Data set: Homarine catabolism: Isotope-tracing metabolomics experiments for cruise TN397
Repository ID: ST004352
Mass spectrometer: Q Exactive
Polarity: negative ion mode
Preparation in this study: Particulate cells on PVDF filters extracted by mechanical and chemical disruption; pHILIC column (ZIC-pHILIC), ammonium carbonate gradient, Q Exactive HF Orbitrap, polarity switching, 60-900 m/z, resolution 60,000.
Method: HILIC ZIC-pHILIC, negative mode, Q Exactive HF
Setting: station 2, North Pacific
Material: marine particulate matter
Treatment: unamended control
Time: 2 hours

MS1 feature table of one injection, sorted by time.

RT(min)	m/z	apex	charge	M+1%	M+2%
8.81	143.035	4.6e4	-	-	-
8.82	256.060	9.2e4	-	-	-
8.82	123.019	8.6e4	-	-	-
8.82	112.014	7.0e4	-	-	-
8.82	109.051	6.9e4	-	-	-
8.82	76.003	6.9e4	-	-	-
8.82	166.062	5.7e4	-	-	-
8.82	126.030	5.1e4	-	-	-
8.82	129.030	4.9e4	-	-	-
8.82	216.029	4.8e4	-	-	-
8.84	98.035	7.1e4	-	-	-
8.84	95.975	6.8e4	-	-	-
8.84	80.024	5.9e4	-	-	-
8.84	228.089	4.9e4	-	-	-
8.85	101.023	7.5e4	-	-	-
8.85	74.961	5.4e4	-	-	-
8.85	215.010	4.9e4	-	-	-
8.87	134.894	3.8e5	-	-	-
8.87	157.907	1.7e5	-	-	-
8.87	178.036	1.4e5	-	-	-
8.87	136.877	5.8e4	-	-	-
8.87	407.156	4.6e4	-	-	-
8.88	132.953	1.3e5	-	-	-
8.88	182.930	9.3e4	-	-	-
8.88	169.833	6.3e4	-	-	-
8.90	160.097	5.6e4	-	-	-
8.90	129.055	5.6e4	-	-	-
8.91	136.891	1.4e5	-	-	-
8.91	174.067	7.4e4	-	-	-
8.91	135.894	6.1e4	-	-	-
8.91	228.070	4.5e4	-	-	-
8.93	245.086	8.6e4	-	-	-
8.93	201.113	5.8e4	-	-	-
8.93	324.009	4.8e4	-	-	-
8.94	61.036	8.1e4	-	-	-
8.94	280.060	5.7e4	-	-	-
8.96	150.055	5.4e4	-	-	-
8.96	191.093	5.2e4	-	-	-
8.96	134.864	4.5e4	-	-	-
8.97	214.081	8.4e4	-	-	-
8.97	61.027	7.8e4	-	-	-
8.97	132.867	7.6e4	-	-	-
8.99	167.013	1.3e5	-	-	-
8.99	170.996	7.9e4	-	-	-
8.99	167.836	6.2e4	-	-	-
9.00	96.921	5.7e4	-	-	-
9.02	61.005	7.7e4	-	-	-
9.02	133.015	6.2e4	-	-	-
9.04	130.956	3.5e5	-	-	-
9.04	132.953	1.6e5	-	-	-
9.04	270.112	1.1e5	-	-	-
9.04	186.018	9.4e4	-	-	-
9.04	328.169	5.5e4	-	-	-
9.05	210.931	3.5e5	-	-	-
9.05	92.959	1.2e5	-	-	-
9.05	159.905	5.7e4	-	-	-
9.05	256.236	5.4e4	-	-	-
9.07	96.921	6.1e4	-	-	-
9.07	138.874	6.1e4	-	-	-
9.07	61.004	4.6e4	-	-	-
9.07	164.082	4.4e4	-	-	-
9.11	209.934	9.2e4	-	-	-
9.11	288.909	5.1e4	-	-	-
9.13	80.964	4.9e5	-	-	-
9.13	155.910	2.4e5	-	-	-
9.13	330.919	1.0e5	-	-	-
9.13	79.956	5.3e4	-	-	-
9.14	289.070	5.5e5	1	11	-
9.14	92.927	4.5e5	-	-	-
9.14	94.924	3.2e5	-	-	-
9.14	312.909	7.1e4	-	-	-
9.14	332.916	5.2e4	-	-	-
9.16	133.051	5.5e5	-	-	-
9.16	131.035	4.8e5	-	-	-
9.16	118.040	4.5e5	-	-	-
9.16	171.067	3.9e5	-	-	-
9.16	159.067	3.4e5	-	-	-
9.16	157.051	3.4e5	-	-	-
9.16	175.062	3.4e5	-	-	-
9.16	147.067	3.0e5	-	-	-
9.16	135.067	2.5e5	-	-	-
9.16	150.066	2.2e5	-	-	-
9.16	162.067	1.9e5	-	-	-
9.16	173.083	1.8e5	-	-	-
9.16	172.062	1.8e5	-	-	-
9.16	84.019	1.7e5	-	-	-
9.16	189.078	1.6e5	-	-	-
9.16	200.094	1.6e5	-	-	-
9.16	144.056	1.5e5	-	-	-
9.16	202.073	1.5e5	-	-	-
9.16	108.056	1.4e5	-	-	-
9.16	133.040	1.4e5	-	-	-
9.16	160.062	1.4e5	-	-	-
9.16	138.066	1.2e5	-	-	-
9.16	187.062	1.1e5	-	-	-
9.16	286.912	1.1e5	-	-	-
9.16	225.089	1.1e5	-	-	-
9.16	178.062	1.0e5	-	-	-
9.16	162.078	1.0e5	-	-	-
9.16	140.046	9.8e4	-	-	-
9.16	215.105	9.8e4	-	-	-
9.16	201.078	9.3e4	-	-	-
9.16	216.089	8.9e4	-	-	-
9.16	254.116	8.0e4	-	-	-
9.16	210.078	8.0e4	-	-	-
9.16	185.083	7.9e4	-	-	-
9.16	188.057	7.8e4	-	-	-
9.16	228.089	7.7e4	-	-	-
9.16	204.089	7.4e4	-	-	-
9.16	188.093	7.4e4	-	-	-
9.16	211.073	7.4e4	-	-	-
9.16	142.040	7.3e4	-	-	-
9.16	174.067	7.3e4	-	-	-
9.16	199.073	7.2e4	-	-	-
9.16	158.072	7.0e4	-	-	-
9.16	151.062	6.9e4	-	-	-
9.16	213.089	6.8e4	-	-	-
9.16	232.925	6.5e4	-	-	-
9.16	154.061	6.5e4	-	-	-
9.16	169.051	6.3e4	-	-	-
9.16	148.062	6.1e4	-	-	-
9.16	150.030	5.9e4	-	-	-
9.16	110.024	5.9e4	-	-	-
9.16	123.067	5.5e4	-	-	-
9.16	239.106	5.2e4	-	-	-
9.16	205.073	5.0e4	-	-	-
9.16	230.105	4.9e4	-	-	-
9.16	98.955	4.5e4	-	-	-
9.16	155.036	4.4e4	-	-	-
9.17	122.035	4.4e5	-	-	-
9.17	172.028	1.8e5	-	-	-
9.17	179.057	1.3e5	-	-	-
9.17	119.024	1.3e5	-	-	-
9.17	158.046	9.7e4	-	-	-
9.17	94.040	8.3e4	-	-	-
9.17	137.046	7.0e4	-	-	-
9.17	139.050	6.4e4	-	-	-
9.17	146.054	6.3e4	-	-	-
9.17	193.073	6.1e4	-	-	-
9.17	61.027	6.1e4	-	-	-
9.17	264.968	5.4e4	-	-	-
9.17	227.070	5.3e4	-	-	-
9.17	174.025	5.2e4	-	-	-
9.17	225.055	4.6e4	-	-	-
9.17	224.094	4.5e4	-	-	-
9.19	154.017	2.5e5	-	-	-
9.19	61.001	2.3e5	-	-	-
9.19	291.067	1.9e5	-	-	-
9.19	258.099	9.0e4	-	-	-
9.20	76.969	4.3e5	-	-	-
9.20	247.061	7.8e4	-	-	-
9.20	166.062	7.1e4	-	-	-
9.20	109.051	6.5e4	-	-	-
9.20	126.030	5.6e4	-	-	-
9.20	155.011	5.1e4	-	-	-
9.20	211.931	5.0e4	-	-	-
9.22	66.009	3.1e5	-	-	-
9.22	253.093	9.9e4	-	-	-
9.22	195.044	6.4e4	-	-	-
9.22	201.089	5.7e4	-	-	-
9.22	213.055	4.5e4	-	-	-
9.25	104.024	9.8e4	-	-	-
9.25	183.067	7.5e4	-	-	-
9.25	191.093	5.8e4	-	-	-
9.25	173.023	4.8e4	-	-	-
9.25	61.004	4.7e4	-	-	-
9.25	209.060	4.5e4	-	-	-
9.27	196.065	1.7e5	-	-	-
9.27	183.951	4.8e4	-	-	-
9.30	257.939	1.5e5	-	-	-
9.30	412.148	1.3e5	-	-	-
9.30	61.036	5.5e4	-	-	-
9.31	92.927	5.2e5	-	-	-
9.34	107.024	2.8e5	-	-	-
9.34	116.024	1.7e5	-	-	-
9.34	99.019	1.5e5	-	-	-
9.34	80.024	1.2e5	-	-	-
9.34	164.046	8.6e4	-	-	-
9.34	108.039	8.0e4	-	-	-
9.34	186.043	7.8e4	-	-	-
9.34	156.056	7.8e4	-	-	-
9.34	199.062	5.0e4	-	-	-
9.34	131.001	4.9e4	-	-	-
9.36	259.130	9.0e4	-	-	-
9.36	148.062	4.8e4	-	-	-
9.38	248.054	2.5e5	-	-	-
9.38	108.936	5.7e4	-	-	-
9.39	61.027	6.0e4	-	-	-
9.42	76.003	5.2e4	-	-	-
9.42	215.010	4.5e4	-	-	-
9.42	116.928	4.5e4	-	-	-
9.42	92.032	4.4e4	-	-	-
9.44	61.017	3.3e5	-	-	-
9.53	259.936	4.6e4	-	-	-
9.55	135.055	4.5e4	-	-	-
9.56	109.040	5.4e5	-	-	-
9.56	91.029	4.7e5	-	-	-
9.58	215.010	4.5e4	-	-	-
9.59	99.019	1.2e5	-	-	-
9.62	114.055	1.4e5	-	-	-
